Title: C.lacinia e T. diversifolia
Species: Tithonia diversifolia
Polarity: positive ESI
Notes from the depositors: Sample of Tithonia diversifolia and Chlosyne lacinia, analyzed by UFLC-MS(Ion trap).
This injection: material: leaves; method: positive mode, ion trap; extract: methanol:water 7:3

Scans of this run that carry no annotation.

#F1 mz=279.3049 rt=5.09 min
127.086(2) 149.113(56)
173.210(1) 187.148(3)
191.145(6) 201.085(12)
201.218(2) 205.145(42)
217.029(2) 219.114(100)
223.098(2) 251.148(4)
261.152(8)

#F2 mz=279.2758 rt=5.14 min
149.090(100) 161.148(1)
165.148(4) 187.184(3)
191.144(3) 201.124(11)
205.158(66) 212.117(5)
218.242(3) 219.133(66)
220.023(2) 223.220(2)
231.117(3) 232.996(2)
233.198(1) 234.242(2)
237.930(2) 261.305(9)

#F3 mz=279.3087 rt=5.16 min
113.148(1) 147.054(2)
149.126(100) 151.053(1)
159.147(1) 173.147(1)
187.179(1) 191.210(1)
201.141(18) 205.137(44)
219.095(90) 220.180(4)
223.169(6) 235.273(3)
236.960(1) 243.182(5)
252.148(5) 261.124(3)

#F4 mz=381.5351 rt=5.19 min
134.961(3) 145.185(10)
149.188(17) 159.094(6)
161.029(8) 163.067(4)
165.119(6) 166.197(3)
171.148(7) 177.149(5)
179.167(14) 181.121(12)
184.210(3) 187.184(18)
193.070(3) 195.117(7)
197.140(30) 199.189(15)
201.125(20) 205.221(17)
215.157(52) 217.107(5)
221.193(4) 225.157(32)
227.242(4) 229.270(4)
231.211(7) 233.158(12)
243.169(100) 247.147(9)
261.155(60) 275.193(25)
279.171(9) 293.099(15)
331.225(4) 349.131(3)

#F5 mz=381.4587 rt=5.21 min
127.086(4) 137.179(3)
147.179(8) 149.091(6)
157.101(9) 159.127(4)
161.178(18) 165.111(7)
173.167(17) 179.202(9)
181.214(19) 185.148(5)
187.154(11) 197.157(29)
199.233(8) 201.151(24)
203.223(11) 205.124(10)
215.168(48) 217.217(7)
219.273(8) 221.149(6)
225.106(37) 233.162(23)
243.174(75) 247.246(14)
257.113(4) 261.166(100)
275.206(42) 278.336(4)
279.150(15) 293.168(25)
331.336(3) 339.118(3)
349.150(6) 363.213(12)

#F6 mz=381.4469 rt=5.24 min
137.084(5) 153.148(3)
156.148(5) 157.200(4)
159.199(7) 161.162(15)
163.203(10) 165.162(5)
169.203(11) 173.116(17)
179.153(8) 183.172(10)
184.167(7) 187.100(10)
193.179(6) 197.168(51)
199.152(18) 201.202(15)
203.227(4) 205.192(6)
215.178(59) 217.196(5)
225.146(30) 225.259(3)
229.245(15) 233.158(12)
243.165(93) 247.157(17)
257.197(4) 261.207(100)
275.197(42) 279.127(14)
287.148(3) 293.138(23)
331.163(3) 363.190(8)

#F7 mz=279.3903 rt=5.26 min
129.117(6) 133.054(2)
145.092(5) 147.116(2)
149.082(100) 161.117(1)
167.210(3) 201.103(2)
204.853(14) 205.132(49)
219.097(88) 243.241(1)
261.179(1)

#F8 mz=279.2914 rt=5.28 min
147.180(2) 149.114(88)
163.117(3) 167.101(2)
171.211(4) 201.074(18)
205.120(39) 219.159(100)
235.086(1) 261.217(4)
262.962(2)

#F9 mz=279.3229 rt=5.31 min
133.149(2) 141.116(4)
145.148(7) 149.115(94)
175.117(3) 187.210(1)
191.054(2) 201.225(13)
205.153(45) 217.211(2)
219.125(100) 221.148(3)
223.203(12) 261.279(10)

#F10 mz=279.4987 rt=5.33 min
149.114(69) 161.148(2)
191.119(2) 201.100(8)
205.089(25) 215.176(2)
219.121(100) 220.157(2)
233.271(5) 264.116(1)
267.117(1)

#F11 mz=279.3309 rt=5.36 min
149.111(100) 167.210(2)
173.095(2) 175.180(1)
191.120(4) 201.170(17)
205.099(46) 219.123(96)
223.220(3) 261.090(11)

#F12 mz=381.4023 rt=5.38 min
149.104(9) 157.182(16)
159.139(4) 163.112(11)
165.127(5) 169.185(18)
171.165(8) 173.142(13)
179.176(11) 181.161(19)
183.162(5) 185.127(4)
189.203(8) 191.093(4)
197.189(50) 199.180(10)
201.189(14) 203.211(3)
211.226(4) 215.200(59)
217.200(4) 219.174(9)
225.147(32) 229.204(4)
233.163(3) 243.164(100)
247.267(6) 257.154(3)
261.164(56) 275.152(23)
275.320(5) 279.134(8)
293.275(4) 301.211(6)
319.273(3) 363.268(15)

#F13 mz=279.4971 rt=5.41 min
149.101(100) 151.117(2)
157.179(3) 161.179(2)
163.210(2) 167.064(6)
177.180(2) 191.120(5)
195.055(4) 201.122(16)
202.210(2) 205.111(34)
215.211(6) 218.242(2)
219.113(54) 223.108(5)
261.081(5)

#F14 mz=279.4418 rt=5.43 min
149.107(100) 167.108(3)
191.116(2) 201.117(16)
205.141(62) 219.093(94)
223.242(2) 225.179(2)
243.169(8) 261.136(6)

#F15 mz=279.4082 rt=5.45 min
149.106(100) 150.023(6)
173.116(1) 179.085(1)
191.179(3) 201.150(6)
204.256(1) 205.131(38)
215.148(3) 219.140(81)
220.148(3) 249.023(7)
261.304(2) 270.148(3)

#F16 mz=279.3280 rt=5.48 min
149.101(100) 167.078(6)
177.211(1) 187.149(2)
191.139(5) 201.154(15)
204.085(2) 205.169(43)
211.054(3) 215.210(1)
219.142(85) 223.211(3)
247.273(6) 250.056(7)
261.203(4)

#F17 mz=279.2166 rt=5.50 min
149.161(64) 186.148(3)
189.023(4) 191.151(2)
201.066(9) 204.996(29)
205.218(12) 219.137(100)
220.273(3) 233.260(2)
239.180(3) 243.263(8)
261.273(2) 264.055(4)

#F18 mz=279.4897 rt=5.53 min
149.134(100) 166.117(6)
167.098(7) 173.117(2)
195.211(3) 201.099(17)
205.118(61) 219.168(95)
223.095(5) 227.086(4)
243.273(2)

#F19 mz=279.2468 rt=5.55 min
123.085(2) 149.128(100)
163.179(1) 201.169(8)
205.137(28) 219.137(91)
221.180(2) 223.148(2)
237.148(3) 261.081(7)
264.181(2)

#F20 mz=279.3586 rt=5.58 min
149.152(79) 173.086(1)
191.179(1) 198.991(1)
201.059(17) 201.188(4)
202.179(3) 204.874(9)
205.165(33) 215.094(1)
217.211(5) 219.125(100)
221.054(3) 261.169(4)

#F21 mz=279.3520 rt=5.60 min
149.133(100) 177.210(4)
201.097(18) 204.023(2)
205.074(21) 219.114(78)
221.085(1) 243.086(2)
249.180(2) 261.179(4)

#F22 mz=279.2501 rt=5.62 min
145.117(2) 149.121(64)
167.145(8) 173.148(1)
191.148(2) 201.119(9)
205.121(31) 219.100(100)
232.117(2)

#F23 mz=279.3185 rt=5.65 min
149.118(100) 189.189(8)
201.092(17) 204.179(4)
205.160(64) 215.164(5)
219.155(88) 234.179(5)
247.116(2) 261.209(2)

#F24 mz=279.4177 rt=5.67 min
149.114(100) 161.148(2)
191.150(6) 193.126(1)
201.142(19) 204.210(4)
205.140(54) 215.273(2)
219.145(90) 223.190(3)
225.211(4) 243.229(2)
261.179(2)

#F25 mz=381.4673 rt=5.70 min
141.168(4) 147.187(6)
159.170(5) 161.190(9)
163.187(9) 169.198(11)
171.210(10) 173.141(20)
179.119(9) 181.150(18)
183.203(10) 187.148(16)
189.159(9) 193.071(4)
197.185(31) 201.172(20)
203.121(7) 205.118(9)
207.179(4) 215.192(32)
221.107(5) 225.178(39)
229.180(7) 233.150(13)
243.174(85) 247.032(9)
247.256(4) 257.231(7)
261.186(100) 262.105(4)
275.207(22) 279.167(21)
293.224(17) 299.336(7)
345.183(5) 363.415(7)

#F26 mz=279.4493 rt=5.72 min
149.125(72) 171.210(3)
173.117(1) 191.150(2)
201.146(8) 204.795(7)
205.137(45) 219.099(100)

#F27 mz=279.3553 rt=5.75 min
139.148(2) 149.148(100)
193.167(6) 199.178(1)
201.117(13) 205.089(59)
215.086(2) 219.157(92)
223.124(6) 230.992(4)
233.186(5) 237.148(2)
261.278(5)

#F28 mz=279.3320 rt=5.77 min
125.055(5) 149.111(100)
167.085(2) 181.089(3)
191.055(3) 201.080(13)
205.067(34) 209.086(5)
215.117(4) 219.109(85)
223.181(8) 233.242(2)
237.209(1) 241.869(1)
243.148(1) 247.118(8)
251.210(1) 261.189(6)

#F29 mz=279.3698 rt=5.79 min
145.053(1) 149.126(48)
157.117(1) 163.086(4)
173.117(5) 187.186(1)
193.192(2) 197.242(2)
201.075(12) 203.994(2)
205.108(22) 219.119(100)
220.117(3) 223.167(9)
243.229(3) 260.086(2)

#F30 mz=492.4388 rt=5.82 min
145.117(1) 151.148(3)
161.153(3) 173.172(2)
191.239(100) 209.212(30)
227.199(1) 231.102(16)
249.148(11) 269.273(1)
275.054(2) 403.493(1)
421.254(13) 422.305(1)
439.286(17) 457.279(11)
475.375(3)

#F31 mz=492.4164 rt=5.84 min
149.159(3) 151.173(2)
191.226(100) 209.218(17)
230.212(2) 231.100(18)
249.172(5) 255.117(2)
277.211(1) 301.130(2)
317.336(2) 395.197(3)
421.218(8) 439.286(21)
457.309(15) 475.358(6)

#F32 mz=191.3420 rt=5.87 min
135.027(6) 168.086(24)
171.117(16) 173.176(100)

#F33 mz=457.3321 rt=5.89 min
131.144(1) 144.992(1)
147.191(6) 163.211(4)
173.139(3) 187.117(2)
191.211(100) 209.220(29)
213.051(2) 231.123(17)
235.148(2) 243.180(2)
249.099(9) 253.054(2)
315.273(3) 317.365(2)
395.242(3) 403.179(1)
421.208(13) 439.283(44)

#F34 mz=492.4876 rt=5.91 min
153.180(3) 173.168(23)
182.983(3) 187.117(3)
197.180(5) 209.233(100)
213.116(6) 231.097(36)
249.136(11) 301.242(2)
359.242(2) 377.305(5)
395.293(7) 403.320(7)
421.344(17) 433.179(1)
439.315(46) 457.265(44)
458.430(7) 475.326(12)

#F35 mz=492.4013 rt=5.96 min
135.148(3) 163.212(4)
191.237(100) 209.213(12)
213.129(2) 230.904(2)
231.131(3) 249.092(6)
311.273(1) 329.148(3)
421.264(7) 439.270(20)
456.242(3) 457.325(12)
474.867(3) 475.292(4)

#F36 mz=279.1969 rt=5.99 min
149.134(63) 188.180(8)
198.211(1) 201.102(15)
203.210(2) 204.054(6)
205.105(40) 209.148(4)
219.141(100) 243.186(4)
247.053(1) 251.136(5)
261.213(13)

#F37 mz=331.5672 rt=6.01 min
149.165(1) 151.175(38)
157.089(3) 161.141(4)
163.084(2) 174.117(2)
189.152(27) 201.148(1)
207.217(7) 223.180(2)
243.140(2) 253.242(1)
255.145(8) 260.872(1)
281.164(10) 285.205(11)
287.184(59) 295.296(2)
299.273(1) 301.202(2)
311.868(2) 313.227(100)
314.211(1)

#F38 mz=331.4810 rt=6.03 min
119.120(2) 137.160(2)
151.185(24) 157.176(3)
161.194(7) 177.180(1)
185.148(1) 189.180(25)
190.149(1) 197.242(1)
207.104(2) 215.023(1)
227.255(4) 235.273(2)
241.273(2) 255.127(11)
269.242(1) 279.335(2)
281.237(3) 284.804(1)
285.146(15) 287.188(46)
288.150(1) 301.148(3)
313.224(100) 314.242(3)

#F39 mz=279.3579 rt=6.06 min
117.148(5) 149.118(100)
167.055(3) 171.116(1)
175.054(2) 201.157(9)
205.128(50) 215.148(4)
217.116(1) 219.093(71)
221.147(1) 223.213(6)
237.241(2) 243.086(1)
261.242(4)

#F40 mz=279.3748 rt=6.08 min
137.055(1) 149.116(100)
201.129(26) 204.054(2)
205.126(23) 219.142(97)
221.148(3) 251.085(2)
261.149(1) 262.023(2)
